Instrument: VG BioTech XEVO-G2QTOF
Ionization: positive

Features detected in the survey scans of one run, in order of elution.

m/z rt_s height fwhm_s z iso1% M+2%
559.079 753 3.2e2 3 - - -
560.091 753 2.5e2 7 - - -
231.105 754 1.9e2 5 - - -
560.101 754 1.6e2 4 - - -
557.077 754 3.3e2 3 - - -
236.967 755 3.3e2 6 - - -
525.212 755 2.6e2 4 - - -
365.161 755 1.9e2 7 - - -
399.187 755 1.9e2 5 - - -
391.281 755 1.6e2 3 - - -
103.955 755 2.2e2 10 - - -
321.144 755 1.7e2 9 - - -
425.162 755 1.4e2 4 - - -
136.022 755 1.3e2 10 - - -
254.152 756 4.7e2 10 - - -
335.199 756 3.8e2 10 - - -
517.291 756 2.5e2 3 - - -
397.158 756 1.5e2 4 - - -
705.127 756 1.3e2 5 - - -
103.130 757 2.7e2 5 - - -
202.178 757 2.7e2 8 - - -
367.188 758 2.9e2 7 - - -
240.162 758 3.6e2 2 - - -
236.144 758 2.7e2 14 - - -
363.157 758 2.3e2 16 - - -
519.302 758 1.4e2 6 - - -
277.992 758 1.3e2 2 - - -
111.092 758 1.8e2 12 - - -
236.150 758 1.7e2 5 - - -
837.574 758 1.3e2 5 - - -
182.191 759 3.3e2 14 - - -
233.079 759 2.8e2 4 - - -
122.925 759 2.2e2 15 - - -
381.175 759 2.0e2 5 - - -
565.151 759 1.7e2 6 - - -
102.091 761 2.0e2 5 - - -
229.143 761 1.3e2 5 - - -
401.195 761 1.3e2 7 - - -
105.954 762 1.4e2 3 - - -
279.098 762 1.3e2 8 - - -
207.156 762 1.9e2 10 - - -
110.021 763 2.4e2 5 - - -
383.181 763 1.6e2 5 - - -
367.201 763 1.4e2 6 - - -
60.044 763 1.3e2 4 - - -
236.957 763 3.3e2 3 - - -
351.191 763 3.2e2 5 - - -
399.191 763 1.8e2 2 - - -
102.071 763 1.7e2 8 - - -
365.172 764 2.8e2 10 - - -
363.151 764 2.3e2 6 - - -
116.106 765 1.6e2 8 - - -
191.955 765 1.4e2 4 - - -
236.964 765 2.4e2 2 - - -
187.125 765 2.4e2 4 - - -
231.100 766 3.0e2 5 - - -
122.096 766 1.3e2 11 - - -
99.512 769 4.7e2 6 - - -
163.040 769 3.9e2 6 - - -
137.963 769 3.1e2 7 - - -
179.991 769 1.9e2 8 - - -
110.522 769 1.6e2 5 - - -
153.959 770 2.1e2 6 - - -
113.516 770 1.8e2 6 - - -
158.989 770 3.8e2 7 - - -
125.964 770 2.7e2 5 - - -
154.967 771 4.0e2 3 - - -
92.002 771 1.9e2 2 - - -
138.977 771 1.8e2 4 - - -
137.988 772 2.0e2 4 - - -
87.509 772 1.6e2 3 - - -
242.983 772 1.6e2 5 - - -
108.022 772 1.6e2 5 - - -
136.064 772 1.4e2 3 - - -
140.952 772 4.0e2 4 - - -
154.991 773 4.0e2 3 - - -
143.040 773 3.9e2 4 - - -
151.981 773 2.2e2 4 - - -
124.956 773 1.7e2 4 - - -
89.510 773 1.5e2 3 - - -
224.994 773 1.4e2 2 - - -
196.997 773 1.3e2 6 - - -
137.966 774 2.2e2 5 - - -
102.015 774 2.1e2 12 - - -
176.954 774 4.0e2 2 - - -
161.984 774 1.9e2 5 - - -
108.960 774 1.9e2 5 - - -
178.987 774 3.2e2 2 - - -
229.931 774 2.2e2 3 - - -
258.916 774 2.2e2 2 - - -
258.911 775 2.9e2 2 - - -
239.892 775 1.3e2 1 - - -
160.982 775 4.2e2 4 - - -
202.955 775 2.1e2 4 - - -
140.949 775 2.0e2 5 - - -
356.840 775 2.0e2 2 - - -
201.975 775 1.3e2 2 - - -
354.841 775 4.3e2 2 - - -
249.916 775 3.4e2 4 - - -
229.937 775 2.2e2 5 - - -
